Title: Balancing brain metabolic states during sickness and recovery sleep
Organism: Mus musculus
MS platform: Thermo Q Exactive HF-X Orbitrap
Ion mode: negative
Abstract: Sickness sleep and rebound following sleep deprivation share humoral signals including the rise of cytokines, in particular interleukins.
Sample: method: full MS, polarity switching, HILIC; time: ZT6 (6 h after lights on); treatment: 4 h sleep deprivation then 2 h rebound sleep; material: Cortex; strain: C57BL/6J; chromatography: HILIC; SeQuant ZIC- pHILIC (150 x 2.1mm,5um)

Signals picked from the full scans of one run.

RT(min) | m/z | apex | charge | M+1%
20.69 | 93.001 | 6.8e5 | - | -
20.69 | 126.031 | 5.9e5 | 1 | 6
20.71 | 87.045 | 3.3e6 | - | -
20.71 | 171.139 | 1.5e6 | - | -
20.71 | 129.056 | 4.5e5 | - | -
20.79 | 174.041 | 3.1e6 | - | -
20.79 | 73.029 | 2.0e6 | - | -
20.83 | 219.175 | 3.0e6 | - | -
20.83 | 126.031 | 6.0e5 | - | -
20.85 | 179.056 | 7.7e5 | - | -
20.85 | 152.035 | 4.9e5 | 1 | 9
20.92 | 129.092 | 2.6e6 | - | -
20.92 | 126.031 | 6.2e5 | - | -
20.94 | 106.041 | 3.1e6 | - | -
20.94 | 107.036 | 1.2e6 | - | -
20.94 | 132.056 | 7.9e5 | - | -
20.94 | 121.052 | 6.7e5 | - | -
20.94 | 163.062 | 6.5e5 | - | -
20.94 | 148.051 | 6.2e5 | - | -
20.94 | 136.051 | 6.0e5 | - | -
20.94 | 82.041 | 5.4e5 | - | -
20.94 | 145.052 | 4.5e5 | - | -
20.94 | 134.036 | 4.3e5 | - | -
20.94 | 124.051 | 4.3e5 | - | -
20.94 | 122.036 | 4.0e5 | - | -
20.94 | 150.067 | 3.5e5 | - | -
20.94 | 175.062 | 3.2e5 | - | -
20.94 | 133.052 | 3.1e5 | - | -
20.98 | 121.029 | 3.8e6 | - | -
21.02 | 121.029 | 4.1e6 | - | -
21.02 | 93.034 | 3.5e6 | - | -
21.02 | 174.041 | 2.9e6 | - | -
21.13 | 87.045 | 3.4e6 | - | -
21.13 | 166.993 | 9.8e5 | - | -
21.17 | 109.041 | 1.5e6 | - | -
21.17 | 83.025 | 1.4e6 | - | -
21.17 | 107.036 | 8.5e5 | - | -
21.17 | 91.030 | 6.9e5 | - | -
21.17 | 132.056 | 6.1e5 | - | -
21.17 | 92.025 | 5.3e5 | 1 | 6
21.17 | 136.051 | 5.2e5 | - | -
21.17 | 82.041 | 5.0e5 | - | -
21.17 | 110.036 | 4.4e5 | - | -
21.17 | 145.052 | 4.2e5 | - | -
21.17 | 120.057 | 4.1e5 | - | -
21.17 | 148.051 | 4.1e5 | - | -
21.17 | 133.052 | 3.5e5 | - | -
21.17 | 111.056 | 3.5e5 | - | -
21.17 | 150.067 | 3.2e5 | - | -
21.17 | 105.046 | 2.8e5 | - | -
21.19 | 101.024 | 5.9e5 | - | -
21.19 | 163.062 | 3.6e5 | - | -
21.19 | 121.052 | 3.1e5 | - | -
21.19 | 130.041 | 2.7e5 | - | -
21.23 | 171.139 | 1.5e6 | - | -
21.23 | 85.029 | 7.1e5 | - | -
21.25 | 112.985 | 8.4e5 | - | -
21.27 | 115.040 | 9.2e5 | - | -
21.32 | 85.029 | 7.1e5 | - | -
21.36 | 121.029 | 4.1e6 | - | -
21.48 | 87.045 | 3.5e6 | - | -
21.48 | 73.029 | 2.0e6 | - | -
21.48 | 166.993 | 1.3e6 | - | -
21.48 | 84.009 | 1.1e6 | - | -
21.48 | 132.057 | 6.4e5 | - | -
21.48 | 107.036 | 6.2e5 | - | -
21.48 | 91.030 | 5.8e5 | - | -
21.48 | 145.052 | 3.5e5 | - | -
21.48 | 148.051 | 2.9e5 | - | -
21.48 | 121.052 | 2.8e5 | - | -
21.48 | 133.052 | 2.6e5 | - | -
21.50 | 157.123 | 4.1e6 | - | -
21.50 | 237.124 | 2.2e6 | - | -
21.50 | 116.928 | 1.8e6 | - | -
21.50 | 85.029 | 7.5e5 | - | -
21.50 | 126.031 | 7.0e5 | 1 | 5
21.50 | 123.056 | 6.4e5 | 1 | 6
21.52 | 138.019 | 3.4e6 | - | -
21.54 | 93.034 | 3.5e6 | - | -
21.54 | 87.045 | 3.5e6 | - | -
21.54 | 255.233 | 3.3e6 | - | -
21.54 | 219.175 | 2.9e6 | - | -
21.54 | 174.041 | 2.6e6 | - | -
21.54 | 135.945 | 1.1e6 | - | -
21.54 | 179.056 | 6.4e5 | - | -
21.55 | 121.029 | 4.0e6 | - | -
21.61 | 126.031 | 6.5e5 | - | -
21.63 | 166.993 | 1.0e6 | - | -
21.65 | 121.029 | 3.9e6 | - | -
21.65 | 75.009 | 3.8e5 | - | -
21.69 | 157.123 | 4.1e6 | - | -
21.69 | 87.045 | 3.5e6 | - | -
21.69 | 93.034 | 3.4e6 | - | -
21.69 | 85.029 | 7.3e5 | - | -
21.71 | 154.087 | 4.9e5 | - | -
21.73 | 112.051 | 1.3e6 | - | -
21.76 | 93.034 | 3.5e6 | - | -
21.78 | 109.041 | 1.5e6 | 1 | 4
21.78 | 107.036 | 1.1e6 | - | -
21.78 | 91.030 | 7.3e5 | - | -
21.78 | 132.057 | 6.9e5 | - | -
21.78 | 126.031 | 6.6e5 | - | -
21.78 | 145.052 | 4.9e5 | - | -
21.78 | 163.062 | 4.3e5 | - | -
21.78 | 148.051 | 4.1e5 | - | -
21.78 | 133.052 | 3.7e5 | - | -
21.78 | 107.044 | 3.7e5 | - | -
21.78 | 121.052 | 3.6e5 | - | -
21.78 | 130.041 | 3.4e5 | - | -
21.78 | 150.067 | 3.3e5 | - | -
21.78 | 105.046 | 3.2e5 | - | -
21.78 | 147.067 | 2.8e5 | - | -
21.80 | 101.061 | 4.2e6 | - | -
21.80 | 73.029 | 2.1e6 | - | -
21.92 | 120.057 | 3.2e5 | - | -
21.96 | 101.061 | 3.9e6 | - | -
21.98 | 93.034 | 3.5e6 | - | -
21.98 | 143.108 | 3.2e6 | - | -
21.98 | 219.175 | 2.9e6 | - | -
21.98 | 174.041 | 2.5e6 | - | -
21.99 | 107.036 | 1.1e6 | - | -
21.99 | 93.001 | 6.6e5 | - | -
21.99 | 121.052 | 5.8e5 | - | -
21.99 | 132.057 | 5.8e5 | - | -
21.99 | 163.062 | 5.2e5 | - | -
21.99 | 136.051 | 4.8e5 | - | -
21.99 | 148.051 | 4.1e5 | - | -
21.99 | 145.052 | 3.9e5 | - | -
21.99 | 122.036 | 2.9e5 | - | -
21.99 | 134.036 | 2.9e5 | - | -
21.99 | 131.036 | 2.8e5 | - | -
22.01 | 171.139 | 1.3e6 | - | -
22.01 | 101.024 | 5.6e5 | - | -
22.01 | 82.041 | 3.4e5 | - | -
22.03 | 174.041 | 2.5e6 | - | -
22.07 | 112.051 | 1.4e6 | - | -
22.15 | 101.061 | 4.4e6 | - | -
22.15 | 121.029 | 3.9e6 | - | -
22.15 | 93.034 | 3.6e6 | - | -
22.15 | 87.045 | 3.5e6 | - | -
22.15 | 219.175 | 2.9e6 | - | -
22.15 | 237.124 | 2.4e6 | - | -
22.15 | 73.029 | 2.1e6 | - | -
22.15 | 116.928 | 1.4e6 | - | -
22.15 | 84.009 | 1.3e6 | - | -
22.15 | 89.024 | 1.2e6 | - | -
22.15 | 169.098 | 6.1e5 | - | -
22.15 | 126.031 | 6.0e5 | - | -
22.22 | 107.036 | 5.3e5 | - | -
22.22 | 136.051 | 3.2e5 | - | -
22.26 | 101.061 | 4.1e6 | - | -
22.34 | 121.029 | 3.7e6 | - | -
22.36 | 106.041 | 4.1e6 | 1 | 5
22.36 | 101.061 | 4.1e6 | - | -
22.36 | 87.045 | 3.3e6 | - | -
22.36 | 73.029 | 2.0e6 | - | -
22.36 | 91.030 | 5.0e5 | - | -
22.36 | 132.056 | 4.4e5 | - | -
22.36 | 82.041 | 4.0e5 | - | -
22.36 | 120.056 | 3.3e5 | - | -
22.36 | 145.052 | 3.0e5 | - | -
22.38 | 138.019 | 3.5e6 | - | -
22.38 | 171.139 | 1.4e6 | - | -
22.40 | 116.928 | 1.3e6 | - | -
22.40 | 93.001 | 6.6e5 | - | -
22.47 | 132.057 | 3.7e5 | - | -
22.49 | 120.057 | 3.2e5 | - | -
22.53 | 85.029 | 8.2e5 | - | -
22.55 | 87.045 | 3.4e6 | - | -
22.55 | 219.175 | 2.9e6 | - | -
22.55 | 96.969 | 1.8e6 | - | -
22.55 | 116.928 | 1.4e6 | - | -
22.59 | 107.036 | 1.9e6 | - | -
22.59 | 109.041 | 1.3e6 | - | -
22.59 | 132.057 | 9.8e5 | - | -
22.59 | 121.052 | 7.6e5 | - | -
22.59 | 163.062 | 6.7e5 | - | -
22.59 | 145.052 | 6.2e5 | - | -
22.59 | 136.051 | 5.9e5 | - | -
22.59 | 148.051 | 5.4e5 | - | -
22.59 | 91.030 | 4.9e5 | - | -
22.59 | 82.041 | 4.9e5 | - | -
22.59 | 133.052 | 4.3e5 | - | -
22.59 | 120.057 | 4.2e5 | - | -
22.59 | 122.036 | 4.1e5 | - | -
22.59 | 150.067 | 3.7e5 | - | -
22.59 | 134.036 | 3.3e5 | - | -
22.59 | 108.020 | 3.1e5 | - | -
22.59 | 118.041 | 3.0e5 | - | -
22.59 | 159.067 | 2.9e5 | - | -
22.61 | 93.034 | 3.5e6 | - | -
22.61 | 126.031 | 6.1e5 | 1 | 5
22.61 | 101.024 | 5.6e5 | - | -
22.63 | 101.061 | 4.3e6 | - | -
22.63 | 121.029 | 4.0e6 | - | -
22.63 | 166.993 | 1.2e6 | - | -
22.64 | 93.034 | 3.5e6 | - | -
22.70 | 93.001 | 5.9e5 | - | -
22.70 | 163.062 | 4.2e5 | - | -
22.70 | 78.959 | 4.1e5 | - | -
22.70 | 120.057 | 4.0e5 | - | -
22.70 | 148.051 | 3.9e5 | - | -
22.70 | 133.052 | 3.4e5 | - | -
22.70 | 145.052 | 3.4e5 | - | -
22.70 | 107.044 | 3.3e5 | - | -
22.70 | 105.046 | 2.6e5 | - | -
22.82 | 101.061 | 4.3e6 | - | -
22.82 | 128.035 | 4.2e6 | - | -
22.82 | 157.123 | 4.0e6 | - | -
22.82 | 121.029 | 3.9e6 | - | -
22.82 | 87.045 | 3.4e6 | - | -
22.82 | 143.108 | 3.3e6 | - | -
22.82 | 126.031 | 6.1e5 | - | -
22.84 | 255.233 | 3.0e6 | - | -
22.87 | 112.052 | 1.2e6 | - | -
22.91 | 89.024 | 1.4e6 | - | -
22.93 | 219.175 | 3.0e6 | - | -
22.95 | 171.139 | 1.4e6 | - | -
22.97 | 112.052 | 1.2e6 | - | -
22.99 | 82.041 | 3.3e5 | - | -
23.01 | 93.034 | 3.7e6 | - | -
23.03 | 85.029 | 7.9e5 | - | -
23.05 | 121.029 | 3.9e6 | - | -
23.12 | 107.036 | 6.4e5 | - | -
23.12 | 91.030 | 6.2e5 | - | -
23.12 | 132.057 | 5.4e5 | - | -
23.12 | 82.041 | 4.7e5 | - | -
23.12 | 145.052 | 3.8e5 | - | -
23.12 | 136.051 | 3.7e5 | - | -
23.12 | 107.044 | 2.8e5 | - | -
23.14 | 101.061 | 4.1e6 | - | -
23.14 | 93.034 | 3.5e6 | - | -
23.20 | 128.035 | 4.1e6 | - | -
23.20 | 121.029 | 3.7e6 | - | -
23.20 | 112.051 | 1.2e6 | - | -
23.22 | 73.029 | 2.0e6 | - | -
23.22 | 89.024 | 1.4e6 | - | -
23.22 | 76.970 | 3.2e5 | - | -
23.29 | 171.139 | 1.3e6 | - | -
23.31 | 128.035 | 4.0e6 | - | -
23.33 | 101.061 | 4.1e6 | - | -
23.33 | 121.029 | 4.0e6 | - | -
23.33 | 87.045 | 3.4e6 | - | -
23.33 | 84.009 | 1.1e6 | - | -
23.33 | 116.928 | 1.0e6 | - | -
23.33 | 126.031 | 5.8e5 | - | -
23.37 | 121.029 | 3.6e6 | - | -
23.39 | 169.098 | 7.5e5 | - | -
23.41 | 138.019 | 3.4e6 | - | -
23.41 | 87.045 | 3.4e6 | - | -
23.43 | 174.041 | 2.3e6 | - | -
23.54 | 93.034 | 3.7e6 | - | -
23.54 | 219.175 | 3.1e6 | - | -
23.58 | 107.036 | 1.2e6 | - | -
23.58 | 132.057 | 7.2e5 | - | -
23.58 | 121.052 | 6.1e5 | - | -
23.58 | 163.062 | 5.8e5 | - | -
23.58 | 145.052 | 4.1e5 | - | -
23.58 | 148.052 | 4.0e5 | - | -
23.58 | 136.051 | 3.0e5 | - | -
23.58 | 122.036 | 2.9e5 | - | -
23.58 | 134.036 | 2.9e5 | - | -
23.58 | 133.052 | 2.8e5 | - | -
23.60 | 115.076 | 4.2e6 | - | -
23.60 | 128.035 | 3.9e6 | - | -
23.60 | 121.029 | 3.5e6 | - | -
23.60 | 112.052 | 1.1e6 | - | -
23.68 | 93.034 | 3.4e6 | - | -
23.68 | 166.993 | 1.0e6 | - | -
23.68 | 123.021 | 2.8e5 | - | -
23.70 | 174.041 | 2.3e6 | - | -
23.70 | 171.139 | 1.4e6 | - | -
23.73 | 93.034 | 3.5e6 | - | -
23.73 | 106.041 | 2.7e6 | - | -
23.75 | 112.051 | 1.1e6 | - | -
23.87 | 116.928 | 8.9e5 | - | -
23.89 | 93.034 | 3.5e6 | - | -
23.91 | 87.045 | 3.5e6 | - | -
23.91 | 107.036 | 1.8e6 | - | -
23.91 | 132.056 | 1.0e6 | - | -
23.91 | 85.029 | 7.7e5 | - | -
23.91 | 121.052 | 7.3e5 | - | -
23.91 | 163.062 | 6.6e5 | - | -
23.91 | 148.051 | 5.1e5 | - | -
23.91 | 133.052 | 4.7e5 | - | -
23.91 | 145.052 | 4.6e5 | - | -
23.91 | 120.057 | 4.4e5 | - | -
23.91 | 136.051 | 4.4e5 | - | -
23.91 | 134.036 | 4.2e5 | - | -
23.91 | 122.036 | 4.0e5 | - | -
23.91 | 135.067 | 3.3e5 | - | -
23.91 | 118.041 | 3.3e5 | - | -
23.91 | 147.067 | 3.3e5 | - | -
23.91 | 177.078 | 3.2e5 | - | -
23.91 | 175.062 | 2.8e5 | - | -
23.93 | 89.024 | 1.5e6 | - | -
23.94 | 101.061 | 4.2e6 | - | -
24.00 | 91.030 | 5.1e5 | - | -
24.00 | 82.041 | 4.7e5 | - | -
24.02 | 128.035 | 3.8e6 | - | -
24.02 | 174.041 | 2.4e6 | - | -
24.04 | 138.019 | 3.4e6 | - | -
24.04 | 152.035 | 4.7e5 | - | -
24.08 | 121.029 | 3.8e6 | - | -
24.10 | 138.019 | 3.4e6 | - | -
24.10 | 219.175 | 3.2e6 | - | -
24.10 | 93.001 | 7.1e5 | - | -
24.12 | 112.051 | 1.0e6 | - | -
24.15 | 255.233 | 3.0e6 | - | -
24.17 | 87.045 | 3.5e6 | - | -
24.17 | 143.108 | 3.3e6 | - | -
24.17 | 219.175 | 3.2e6 | - | -
24.19 | 166.993 | 9.8e5 | - | -
24.23 | 121.029 | 4.0e6 | - | -
24.31 | 128.035 | 3.6e6 | - | -
24.31 | 138.019 | 3.5e6 | - | -
24.31 | 174.041 | 2.4e6 | - | -
24.31 | 84.009 | 1.2e6 | - | -
24.31 | 93.001 | 6.9e5 | - | -
24.33 | 87.045 | 3.4e6 | - | -
24.33 | 123.021 | 4.4e5 | - | -
24.36 | 121.029 | 4.1e6 | - | -
24.36 | 128.035 | 3.6e6 | - | -
24.38 | 73.029 | 2.1e6 | - | -
24.40 | 93.034 | 3.9e6 | - | -
24.40 | 87.045 | 3.5e6 | - | -
24.40 | 255.233 | 3.2e6 | - | -
24.40 | 237.124 | 2.4e6 | - | -
24.44 | 166.993 | 1.0e6 | - | -
24.44 | 126.031 | 5.5e5 | - | -
24.46 | 85.029 | 7.9e5 | 1 | 5
24.50 | 126.031 | 6.0e5 | - | -
24.52 | 174.041 | 2.1e6 | - | -
24.54 | 93.034 | 3.7e6 | - | -
24.54 | 128.035 | 3.7e6 | - | -
24.54 | 96.969 | 1.8e6 | - | -
24.54 | 84.009 | 1.2e6 | - | -
24.54 | 123.056 | 6.9e5 | - | -
24.54 | 91.030 | 6.7e5 | - | -
24.54 | 132.057 | 6.6e5 | - | -
24.54 | 170.997 | 5.6e5 | - | -
24.54 | 163.062 | 4.3e5 | - | -
24.54 | 120.057 | 4.0e5 | - | -
24.54 | 136.051 | 3.6e5 | - | -
24.54 | 121.052 | 3.5e5 | - | -
24.54 | 145.052 | 3.5e5 | - | -
24.54 | 105.046 | 3.0e5 | - | -
24.54 | 133.052 | 3.0e5 | - | -
24.56 | 87.045 | 3.6e6 | - | -
24.63 | 174.041 | 2.3e6 | - | -
24.65 | 93.034 | 3.6e6 | - | -
24.65 | 93.001 | 7.8e5 | - | -
24.67 | 112.051 | 9.8e5 | - | -
24.69 | 107.036 | 2.8e6 | - | -
24.69 | 109.041 | 1.5e6 | - | -
24.69 | 132.057 | 1.5e6 | - | -
24.69 | 121.052 | 1.1e6 | - | -
24.69 | 145.052 | 8.9e5 | - | -
24.69 | 163.062 | 8.4e5 | - | -
24.69 | 136.051 | 8.2e5 | - | -
24.69 | 91.030 | 7.8e5 | - | -
24.69 | 148.051 | 7.6e5 | - | -
24.69 | 133.052 | 6.3e5 | - | -
24.69 | 82.041 | 6.0e5 | - | -
24.69 | 134.036 | 6.0e5 | - | -
24.69 | 122.036 | 5.3e5 | - | -
24.69 | 159.068 | 4.8e5 | - | -
24.69 | 150.067 | 4.4e5 | - | -
24.69 | 147.067 | 4.4e5 | - | -
24.69 | 131.036 | 4.3e5 | - | -
24.69 | 108.020 | 4.0e5 | - | -
24.69 | 118.041 | 3.8e5 | - | -
24.69 | 175.062 | 3.8e5 | - | -
24.69 | 157.052 | 3.7e5 | - | -
24.69 | 173.083 | 3.5e5 | - | -
24.69 | 105.046 | 3.5e5 | - | -
24.69 | 130.041 | 3.3e5 | - | -
24.69 | 177.078 | 3.2e5 | - | -
24.69 | 138.067 | 3.1e5 | - | -
24.69 | 81.046 | 2.8e5 | - | -
24.69 | 95.025 | 2.7e5 | - | -
24.69 | 189.078 | 2.7e5 | - | -
24.69 | 162.067 | 2.7e5 | - | -
24.71 | 121.029 | 4.0e6 | - | -
24.73 | 255.233 | 3.0e6 | - | -
24.73 | 73.029 | 2.1e6 | - | -
24.73 | 169.098 | 8.6e5 | - | -
24.75 | 128.035 | 3.6e6 | - | -
24.75 | 219.175 | 3.2e6 | - | -
24.78 | 101.061 | 4.3e6 | - | -
24.78 | 85.029 | 7.7e5 | - | -
24.80 | 106.041 | 3.6e6 | - | -
24.80 | 91.030 | 4.8e5 | - | -
24.82 | 87.045 | 3.5e6 | - | -
24.82 | 174.041 | 2.2e6 | - | -
24.82 | 101.024 | 5.6e5 | - | -
24.88 | 174.041 | 2.2e6 | - | -
24.88 | 112.051 | 1.0e6 | - | -
24.88 | 166.993 | 9.5e5 | - | -
24.99 | 121.029 | 4.0e6 | - | -
